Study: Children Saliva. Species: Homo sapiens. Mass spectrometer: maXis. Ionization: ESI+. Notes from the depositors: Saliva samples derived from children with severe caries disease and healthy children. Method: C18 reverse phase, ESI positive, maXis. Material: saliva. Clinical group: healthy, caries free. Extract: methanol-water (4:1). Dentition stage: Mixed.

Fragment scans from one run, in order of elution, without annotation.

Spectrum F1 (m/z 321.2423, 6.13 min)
# m/z|Height
124.0777|42
143.1050|23
197.9174|34
200.1110|28
248.3137|18
259.2207|24
262.0909|20
302.1792|23
305.2697|20
309.0094|8
321.2468|100

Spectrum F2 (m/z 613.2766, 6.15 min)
# m/z|Height
179.1077|6
239.1322|6
263.1928|5
268.8236|5
279.1416|6
285.0455|6
301.1367|28
303.2317|8
330.8403|5
333.3123|6
335.0302|7
335.1244|100
335.2580|10
336.1269|18
336.2331|6
338.2574|5
390.8548|6
451.1270|7

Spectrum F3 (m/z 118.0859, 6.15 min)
# m/z|Height
118.0853|100
118.1246|12

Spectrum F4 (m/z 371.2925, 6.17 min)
# m/z|Height
96.0786|8
99.0916|10
107.0844|12
131.1155|9
132.1228|8
196.9328|12
203.0989|22
222.0051|12
255.1622|11
299.2594|11
310.2126|8
313.2611|11
329.2893|19
351.1597|10
354.2305|10
355.2772|9
369.3202|9
371.2871|100

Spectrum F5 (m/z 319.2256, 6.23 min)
# m/z|Height
113.1029|48
163.1180|30
238.8685|29
239.1297|39
257.1180|22
257.1497|28
259.0587|32
266.1408|31
275.1233|34
276.0019|35
278.0998|51
297.1153|40
298.1747|52
303.0845|29
303.1379|46
317.1762|28
317.2174|100

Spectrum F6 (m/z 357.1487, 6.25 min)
# m/z|Height
107.0843|16
123.0059|19
133.0296|17
140.9733|22
221.2213|22
279.2335|19
281.2372|37
283.1652|17
295.1492|18
297.2225|18
298.1510|19
307.1620|25
333.1253|18
333.3037|19
337.2138|19
339.1948|21
355.2851|82
357.1499|100

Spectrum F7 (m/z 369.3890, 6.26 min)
# m/z|Height
161.0204|5
181.0394|4
194.1203|6
217.9841|7
227.1432|8
317.0585|5
324.3246|100
325.3260|29
326.3372|5
328.1987|5
367.2668|5

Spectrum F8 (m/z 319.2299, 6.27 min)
# m/z|Height
111.9140|15
115.0732|30
139.1082|100
171.1195|65
243.0885|46
244.9163|35
266.8465|63
296.0737|62
305.9227|99
317.0522|51
317.2001|43

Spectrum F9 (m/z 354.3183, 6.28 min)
# m/z|Height
117.0777|34
123.0388|33
165.0678|53
169.0560|58
187.0530|31
279.2219|35
283.2561|38
294.2005|33
295.2769|33
307.9328|47
313.2232|35
315.9706|45
327.2764|33
331.3075|50
332.3116|39
334.7003|34
338.3372|33
354.3189|100

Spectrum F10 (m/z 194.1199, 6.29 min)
# m/z|Height
125.0695|12
154.9549|16
165.0907|10
178.1201|12
194.1176|100

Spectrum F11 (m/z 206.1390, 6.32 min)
# m/z|Height
125.9893|35
164.0757|25
170.1204|30
179.1253|24
186.1053|12
189.0429|16
206.1402|100

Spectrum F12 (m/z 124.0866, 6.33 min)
# m/z|Height
97.0188|20
124.0866|100

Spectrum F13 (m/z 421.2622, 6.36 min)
# m/z|Height
84.0773|37
92.9993|41
95.0467|50
101.0600|38
103.0236|34
113.0551|39
117.0350|35
123.0160|94
184.0767|72
236.0881|49
264.2726|88
284.2876|47
325.1575|36
347.2463|44
350.3351|56
403.2636|53
419.2877|100
421.2645|69

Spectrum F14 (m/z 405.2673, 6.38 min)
# m/z|Height
93.0729|11
97.0649|39
111.1147|10
115.0714|17
120.9918|12
127.0196|12
129.0360|22
141.0348|20
147.0469|18
167.1744|10
183.0510|18
184.0469|10
201.0597|11
219.0770|10
370.2359|11
387.2550|100
388.2724|26
405.2672|52

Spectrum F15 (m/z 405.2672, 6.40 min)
# m/z|Height
81.0653|8
87.0178|6
97.0635|20
129.0368|11
130.0365|7
141.0392|8
147.0442|26
173.0620|7
219.0714|7
259.0754|6
270.7917|6
359.2479|7
364.1186|5
377.8494|6
387.2556|100
388.2610|23
389.2623|7
405.2623|44

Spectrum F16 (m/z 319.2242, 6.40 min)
# m/z|Height
191.1447|100
275.0899|87
285.1896|83

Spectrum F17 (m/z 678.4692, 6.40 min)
# m/z|Height
122.0670|54
177.1285|47
200.9545|33
288.7975|29
327.1945|58
335.1252|34
341.2065|33
364.2863|35
371.1584|40
375.2509|100
427.2661|27
495.2586|30
572.2024|30
590.2238|35
591.1523|33
632.4238|31
661.4333|31
663.4593|64

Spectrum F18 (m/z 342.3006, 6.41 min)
# m/z|Height
185.0241|8
245.0842|8
252.2667|8
264.2682|100
265.2741|12
266.2739|10
271.1801|8
279.2363|10
295.2840|9
297.0612|9
303.2998|14
306.2260|9
306.2807|34
306.8909|7
307.2502|11
307.2816|11
322.2281|8
324.2841|39

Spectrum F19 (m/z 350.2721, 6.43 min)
# m/z|Height
119.0159|23
127.1485|7
137.0260|10
183.0311|9
204.1618|9
209.1130|8
230.9019|7
241.2128|35
242.0342|8
253.9425|5
261.2248|9
294.2012|6
305.2180|100
306.2179|19
307.2176|6
327.1511|6
348.2760|8

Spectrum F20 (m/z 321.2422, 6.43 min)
# m/z|Height
114.0569|11
123.1198|14
159.0725|11
210.0988|8
256.0079|9
279.2317|13
305.2118|11
305.2243|13
319.2267|54
321.2430|100

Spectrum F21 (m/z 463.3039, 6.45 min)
# m/z|Height
135.9279|15
183.1757|10
192.1124|8
203.0526|6
250.1497|6
256.9719|9
291.1994|7
299.0682|9
327.1947|7
365.1510|10
375.2596|8
377.2281|7
378.0976|8
381.7585|8
385.1844|8
416.1104|6
459.1643|8
463.2989|100

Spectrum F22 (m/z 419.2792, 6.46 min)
# m/z|Height
97.1019|23
120.9963|25
152.1004|25
156.9919|21
161.9688|16
162.0114|16
194.9633|26
204.9939|15
206.9908|16
225.9809|17
283.1281|19
341.2628|44
342.2304|20
342.2879|20
357.2501|22
384.9615|17
401.3297|17
419.2838|100

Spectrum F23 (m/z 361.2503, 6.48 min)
# m/z|Height
104.9998|34
107.0898|16
111.1153|23
123.0090|13
127.1510|18
165.0830|13
183.0068|13
241.2126|34
273.1883|19
274.1566|17
281.2389|13
291.1995|31
300.2614|12
340.7181|15
344.2256|100
344.2589|14
345.2400|30
346.2296|12

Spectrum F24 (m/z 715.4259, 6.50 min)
# m/z|Height
169.0506|14
226.1078|10
343.0356|9
368.2055|11
369.2031|100
370.2123|21
371.1557|12
371.2066|15
424.7976|10
442.3023|14
462.9634|12
465.0308|15
511.2554|15
586.9507|9
635.9971|9
671.3400|10
712.4174|10
713.4404|11

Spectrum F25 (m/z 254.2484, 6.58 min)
# m/z|Height
90.9796|76
107.0839|69
121.1014|66
149.1297|100
197.1880|69
207.2130|72
213.1118|70
215.2001|63
216.8259|20
219.2122|81
223.1994|70
237.0702|73

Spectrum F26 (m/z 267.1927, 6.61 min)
# m/z|Height
95.0837|7
97.0066|11
99.0064|5
109.0844|7
161.1331|5
163.0766|4
195.0982|8
223.2113|6
267.1927|100

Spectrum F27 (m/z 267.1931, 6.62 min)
# m/z|Height
97.0062|42
98.0083|15
167.1471|11
177.1584|8
181.8684|10
211.2111|5
231.9265|9
248.2565|6
267.1921|100

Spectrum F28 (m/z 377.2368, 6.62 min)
# m/z|Height
105.0071|18
106.0027|13
119.0154|36
167.1809|13
191.0347|20
209.0477|23
219.2057|16
242.9298|12
262.8949|19
273.1859|12
277.1394|14
291.2013|12
301.1182|14
343.2332|18
345.2188|11
358.2380|13
359.2177|15
377.2384|100

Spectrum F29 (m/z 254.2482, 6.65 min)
# m/z|Height
97.1031|6
111.0878|10
113.0147|2
121.1002|9
125.0945|12
219.2084|16
222.8983|2
237.2206|31
237.2794|11
254.2505|100

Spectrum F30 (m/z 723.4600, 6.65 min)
# m/z|Height
146.9098|8
228.1201|7
281.2067|5
321.2244|6
343.2305|6
365.2017|12
389.2303|7
416.2490|7
425.2167|100
426.2050|22
426.2369|10
427.2235|6
437.2402|8
455.2239|6
504.2552|5
589.0685|7
672.2195|6
686.0128|6

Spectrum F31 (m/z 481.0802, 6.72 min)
# m/z|Height
135.0640|42
153.0703|47
328.0026|32
343.0016|43
345.0097|36
345.9828|51
363.0019|42
386.9971|44
388.0024|42
390.9575|33
395.1238|34
404.0327|34
405.0126|42
421.0497|100
423.0218|40
449.0155|49
466.0433|41
481.0744|39

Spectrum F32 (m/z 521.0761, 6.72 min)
# m/z|Height
226.0988|19
233.1259|21
265.1935|16
281.2073|19
298.0810|19
311.2676|18
319.2181|25
362.2504|16
369.0063|21
411.0271|27
445.4008|16
447.1927|16
469.5584|23
471.2676|16
481.0852|31
482.0782|17
519.4421|22
521.0737|100

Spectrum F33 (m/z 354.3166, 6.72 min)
# m/z|Height
77.0028|22
83.0825|32
100.1126|19
101.0405|41
121.0607|31
263.2373|16
279.2216|22
301.0116|27
313.2840|36
320.2999|20
330.8868|21
331.2648|21
331.2986|39
332.3086|28
333.3000|15
338.3043|15
349.2834|10
354.3188|100

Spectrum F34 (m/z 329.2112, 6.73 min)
# m/z|Height
99.0620|39
121.0984|36
124.1291|31
129.0701|31
167.1477|35
171.1131|25
223.1163|26
237.1564|26
237.2144|41
239.1103|26
240.1145|27
269.1812|25
269.2442|28
270.8988|37
271.2448|24
287.2079|22
304.6909|21
329.2132|100

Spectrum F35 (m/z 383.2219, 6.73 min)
# m/z|Height
111.0356|17
141.9750|23
143.0159|24
153.9362|18
189.1690|22
211.0016|27
238.8669|16
249.9383|22
265.2015|25
313.1773|19
327.0760|17
331.3311|22
343.1843|17
348.2974|16
359.1354|22
361.2450|18
381.3275|51
383.2206|100

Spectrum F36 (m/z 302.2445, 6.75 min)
# m/z|Height
107.0661|15
117.0002|19
118.0026|14
135.0105|14
188.1058|16
247.2510|9
264.2746|16
270.0368|11
278.8719|15
295.3300|9
300.2239|16
300.2872|11
302.2423|100

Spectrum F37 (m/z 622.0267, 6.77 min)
# m/z|Height
99.1151|7
229.9218|6
239.0888|6
270.9186|7
302.2422|20
303.2455|13
341.1689|5
343.1918|100
344.1871|22
345.1786|6
352.9621|6
366.2702|6
369.9623|7
411.2929|6
540.0140|12
575.3970|6
619.4341|6
622.0284|79

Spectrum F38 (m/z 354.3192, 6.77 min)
# m/z|Height
102.0388|38
154.0868|18
155.9856|42
170.0975|54
183.0415|39
225.2038|38
249.1428|40
253.2853|59
254.0283|23
263.2320|56
297.2042|32
331.3118|100
332.2774|28
332.3134|72
336.3098|41
337.3111|55
337.7596|28
352.3559|62

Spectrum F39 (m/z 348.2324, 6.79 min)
# m/z|Height
119.0859|100
176.9793|9
185.0789|19
186.7826|10
190.1037|17
223.9825|22
288.8984|19
299.1846|15
301.2932|12
303.2349|16
306.1873|14
313.2474|21
331.2599|21
346.2826|13

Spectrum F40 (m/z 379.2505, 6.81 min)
# m/z|Height
95.0889|12
104.0256|19
120.9953|10
170.1983|11
174.0195|10
175.0424|100
176.0476|20
180.9818|14
192.0354|35
193.0548|38
194.0557|10
210.0477|10
231.2222|12
247.0820|9
348.2168|9
348.3018|9
350.1560|12
361.2335|34

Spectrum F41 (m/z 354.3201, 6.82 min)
# m/z|Height
77.0057|16
129.0750|13
137.0570|15
191.1796|17
235.2437|13
265.2587|15
266.2555|16
281.2437|14
299.3056|12
301.2657|15
313.8885|22
331.3001|100
332.3087|15
336.2469|12
337.2721|13
339.2911|20
352.3247|10
354.3200|75

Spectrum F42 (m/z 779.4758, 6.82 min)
# m/z|Height
233.8896|10
239.9836|11
244.9231|14
283.1704|12
285.1505|12
291.1048|13
311.2224|12
399.2224|15
400.2184|11
401.2326|100
402.2448|11
438.9301|15
443.2429|14
466.9659|14
502.2934|14
507.1913|9
507.2792|22
683.3697|10

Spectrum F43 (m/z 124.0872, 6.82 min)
# m/z|Height
123.1181|10
123.9663|3
124.0388|14
124.0887|100

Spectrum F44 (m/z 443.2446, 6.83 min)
# m/z|Height
175.0137|3
182.9676|5
183.0417|3
186.0530|3
194.9659|4
222.1174|4
257.1545|4
281.1698|4
287.1322|3
291.0806|4
325.2620|3
350.1369|4
365.2213|3
382.1945|4
385.1916|19
389.3716|2
423.2823|2
443.2448|100

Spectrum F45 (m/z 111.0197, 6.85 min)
# m/z|Height
91.5076|11
99.5118|100
99.5993|6
100.5081|30
108.5186|25
111.0162|6

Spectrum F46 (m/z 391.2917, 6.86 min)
# m/z|Height
83.0871|54
83.1056|23
99.0774|23
102.9875|25
104.9991|42
119.0168|27
120.9947|74
139.0041|24
177.0874|70
191.0726|29
195.1343|25
207.1016|31
209.0554|29
238.0568|24
350.7258|31
373.2758|30
389.2589|24
391.2869|100

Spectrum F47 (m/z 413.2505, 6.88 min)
# m/z|Height
91.0334|12
144.9992|13
151.0982|18
156.0452|14
184.0416|12
202.0547|24
221.0597|15
223.1365|12
227.0454|31
245.0515|13
311.7763|12
313.1491|12
314.1628|15
351.1556|27
385.1992|10
386.2336|100
387.2307|11
411.2231|10

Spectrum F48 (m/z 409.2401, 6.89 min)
# m/z|Height
85.0981|8
86.0978|6
117.9570|6
119.0016|6
124.9965|7
155.1804|7
169.0305|8
184.0756|11
184.1134|6
264.2671|22
303.1851|7
312.1706|30
312.2022|7
312.2373|7
313.1823|8
314.1838|6
407.2934|8
409.2368|100

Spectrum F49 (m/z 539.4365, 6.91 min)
# m/z|Height
187.0381|7
250.0661|9
280.1139|8
281.2053|100
282.2155|22
285.1018|10
289.2204|6
308.1345|6
322.2363|7
327.2147|7
363.1818|7
403.2339|7
441.1729|8
497.4042|7
523.4817|10
537.3184|9
537.3630|32
537.4175|10

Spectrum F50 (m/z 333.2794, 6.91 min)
# m/z|Height
101.0563|5
122.0132|4
123.9605|8
149.0256|17
167.0593|6
181.1535|6
212.8707|8
241.2218|4
248.1395|4
291.1917|4
291.2292|4
293.1145|4
302.1033|9
315.2629|5
315.3050|4
316.2644|7
331.2060|8
333.2758|100

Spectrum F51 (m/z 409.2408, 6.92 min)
# m/z|Height
111.0452|38
141.9578|26
144.9832|29
184.0730|86
189.1107|25
191.9794|25
216.0329|56
225.1111|27
264.2633|34
307.1894|40
312.1692|48
328.1128|28
349.3209|29
367.1996|25
384.2160|72
399.3374|25
407.3220|42
409.2462|100

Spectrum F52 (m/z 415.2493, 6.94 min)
# m/z|Height
90.9775|44
111.0677|42
127.0730|26
139.0057|27
176.9787|26
184.0502|40
211.1374|30
220.0661|20
280.1272|28
298.1652|26
320.2913|23
329.1696|45
334.1704|25
356.2787|28
357.1946|81
358.0666|32
378.8629|34
413.2542|100

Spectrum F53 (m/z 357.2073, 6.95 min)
# m/z|Height
109.1018|7
125.0958|6
133.0806|8
246.2230|10
257.1809|3
284.9845|4
297.1785|6
321.2855|5
332.2160|12
332.2993|14
334.2527|6
334.3081|5
353.6772|2
354.1211|5
355.2119|8
355.2820|22
355.3566|5
357.2089|100

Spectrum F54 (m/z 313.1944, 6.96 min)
# m/z|Height
95.0848|11
117.9958|53
128.1471|11
145.0064|100
145.0412|12
268.2936|4
269.3140|10
288.9140|6
296.2206|10
301.9072|6
311.1588|14
311.3115|5
313.1930|66

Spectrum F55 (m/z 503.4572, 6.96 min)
# m/z|Height
95.0830|3
97.1101|3
123.1152|7
185.1516|3
239.1404|3
275.2261|3
285.1663|3
295.2588|3
321.3195|3
364.3234|5
419.0417|3
430.3650|17
431.3730|4
432.3697|3
433.4001|4
501.2377|4
501.3054|3
503.4553|100

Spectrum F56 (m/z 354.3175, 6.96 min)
# m/z|Height
95.0860|12
97.0992|12
109.1061|14
149.0261|11
211.1975|13
231.2087|13
253.1050|14
275.1332|10
295.2311|10
297.2396|10
326.2075|10
331.3085|47
332.2110|22
333.2227|10
334.8549|9
335.3055|14
352.3189|19
354.3206|100

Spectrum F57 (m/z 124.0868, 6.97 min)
# m/z|Height
123.0903|14
124.0899|100
124.2964|7

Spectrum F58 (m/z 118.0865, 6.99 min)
# m/z|Height
116.9724|10
118.0846|100
118.1167|4

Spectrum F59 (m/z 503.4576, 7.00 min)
# m/z|Height
123.1146|21
141.1169|8
157.0832|5
209.1113|5
270.0779|8
278.2943|6
279.1898|5
299.2526|7
337.2827|6
347.2917|5
375.0213|9
379.1579|5
415.6770|17
429.3393|7
430.3658|20
486.4509|5
501.2670|5
503.4592|100

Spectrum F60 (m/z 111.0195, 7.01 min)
# m/z|Height
83.0630|78
90.1275|18
111.0207|100

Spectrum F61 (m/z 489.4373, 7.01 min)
# m/z|Height
106.9986|19
121.0630|14
160.9783|13
163.0707|27
196.9419|13
207.0567|14
209.1483|14
225.1088|25
271.1510|30
335.1349|13
336.6606|17
350.2964|17
363.2183|13
379.3001|14
416.3527|32
418.2320|14
430.2515|13
489.4377|100

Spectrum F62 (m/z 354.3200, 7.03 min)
# m/z|Height
85.1010|21
100.0583|14
101.0425|12
115.0802|17
131.1045|15
154.0256|9
157.1260|14
177.1233|17
195.1011|12
227.1396|12
261.2224|10
287.9363|14
301.1322|11
313.2944|10
330.1454|13
331.3052|65
332.3039|16
354.3181|100

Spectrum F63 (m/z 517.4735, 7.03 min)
# m/z|Height
123.1187|23
163.0882|6
193.0123|10
238.1561|9
270.9198|6
271.0107|6
277.2918|6
333.1490|8
374.2985|11
378.3388|9
386.2112|6
442.3852|8
444.3893|24
445.3798|13
482.4136|9
499.2277|6
515.4619|35
517.4812|100

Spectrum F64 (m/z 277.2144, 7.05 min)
# m/z|Height
120.0438|26
138.0453|34
167.1108|34
209.0192|27
216.0020|22
217.0799|31
223.7933|5
235.1693|27
277.2111|100

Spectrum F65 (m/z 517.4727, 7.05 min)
# m/z|Height
141.0858|12
163.0664|11
168.0887|13
195.0754|11
221.1600|10
262.2789|10
278.2516|9
283.1515|10
331.1789|10
347.3122|9
376.3264|14
379.3482|12
396.7311|13
442.3740|26
444.3799|17
515.2954|17
515.4557|86
517.4727|100

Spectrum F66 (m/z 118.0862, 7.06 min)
# m/z|Height
85.0407|13
118.0897|100

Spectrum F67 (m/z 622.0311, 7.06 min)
# m/z|Height
177.0157|8
200.9604|9
228.9117|9
248.9146|11
276.0540|8
279.1123|9
313.1810|9
343.1930|14
365.2586|13
367.2221|21
367.2546|11
369.2415|53
370.2701|10
387.2826|9
457.3786|8
520.0060|11
577.0064|9
622.0325|100

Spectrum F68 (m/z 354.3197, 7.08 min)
# m/z|Height
111.1304|17
167.1072|14
168.0360|13
264.2364|11
293.3119|14
296.0617|10
299.1183|11
300.2647|13
303.3062|10
311.2801|12
313.2965|18
319.2994|12
321.3070|16
331.3017|100
336.3133|10
338.3428|15
339.3134|11
354.3190|60

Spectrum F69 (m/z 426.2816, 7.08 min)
# m/z|Height
80.9475|8
114.0913|25
165.0904|9
184.0737|10
199.0545|9
214.0731|8
239.0419|8
240.0792|7
242.0612|7
255.1845|16
258.0858|14
313.1842|8
356.2292|11
369.2987|7
384.2115|7
384.2531|9
387.2551|7
426.2801|100

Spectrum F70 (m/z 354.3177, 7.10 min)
# m/z|Height
75.0222|23
79.0594|17
111.1138|25
125.1324|40
157.1086|18
205.1892|21
249.1795|27
296.2728|24
313.2883|66
313.3187|23
314.2885|22
315.1872|18
317.2803|17
331.3028|100
332.3040|45
335.2878|17
338.3326|22
354.3163|97

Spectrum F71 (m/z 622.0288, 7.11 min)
# m/z|Height
185.0123|8
222.1162|7
228.9315|9
251.9631|10
253.1143|7
270.9431|8
304.7631|7
331.2185|7
333.2265|8
337.9914|7
417.2756|9
421.7677|8
455.2579|8
457.9799|7
485.2846|7
502.2720|8
540.0234|15
622.0321|100

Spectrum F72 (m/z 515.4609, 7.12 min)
# m/z|Height
110.0691|6
123.1151|16
124.0864|6
175.0878|7
189.0575|7
208.1633|8
313.2898|7
319.2888|8
355.2821|9
360.2522|7
360.3075|7
386.8362|9
407.1870|6
442.3625|30
443.3003|8
444.3805|14
445.3731|6
515.4579|100

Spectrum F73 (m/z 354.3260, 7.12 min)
# m/z|Height
78.9657|41
147.0824|55
150.9902|39
179.1776|42
217.0763|42
220.1738|36
240.8575|47
281.2406|37
289.2502|50
295.1926|36
295.2796|35
300.2712|42
311.0587|36
313.2858|89
331.3055|100
332.2975|71
333.3119|47
338.3437|80

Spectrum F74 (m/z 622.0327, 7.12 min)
# m/z|Height
222.9198|7
236.9920|5
239.1196|7
283.1394|5
293.2615|8
344.1830|6
351.9698|6
393.9801|11
413.2646|6
414.9595|6
433.9723|6
475.9950|14
506.4813|5
539.9999|11
541.0469|9
546.3776|5
582.0949|5
622.0305|100
